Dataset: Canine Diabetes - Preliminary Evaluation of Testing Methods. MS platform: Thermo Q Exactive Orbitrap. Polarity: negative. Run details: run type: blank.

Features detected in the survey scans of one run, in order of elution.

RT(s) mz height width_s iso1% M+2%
39 602.847 5.8e4 2 - -
39 129.976 5.4e4 4 - -
39 254.927 4.8e4 3 - -
39 646.855 4.7e4 2 - -
39 672.860 4.6e4 1 - -
39 858.833 4.6e4 1 - -
39 650.836 4.3e4 1 - -
39 856.817 4.0e4 1 - -
39 167.991 3.7e4 3 - -
39 113.981 3.4e4 2 - -
39 600.841 3.4e4 1 - -
39 782.828 3.2e4 1 - -
39 786.820 3.0e4 1 - -
39 860.847 2.7e4 1 - -
39 736.808 2.6e4 1 - -
39 470.894 2.5e4 2 - -
39 412.882 2.3e4 1 - -
39 854.807 2.3e4 1 - -
39 300.974 2.3e4 2 - -
39 784.805 2.2e4 1 - -
39 928.835 2.1e4 1 - -
39 492.910 2.0e4 2 - -
39 332.922 1.5e5 2 - -
39 584.866 1.4e5 2 21 -
39 292.951 1.3e5 2 - -
39 468.893 1.3e5 1 - -
39 446.875 1.2e5 2 - -
39 376.903 1.2e5 3 - -
39 490.866 9.6e4 2 - -
39 652.854 9.3e4 2 - -
39 580.866 9.2e4 2 12 -
39 378.888 8.6e4 2 - -
39 380.929 8.2e4 3 - -
39 792.860 8.0e4 1 - -
39 462.878 7.0e4 2 - -
39 720.841 6.6e4 2 32 -
39 582.847 6.2e4 2 - -
39 790.844 5.6e4 2 - -
39 111.973 5.0e4 4 - -
39 670.851 4.5e4 2 - -
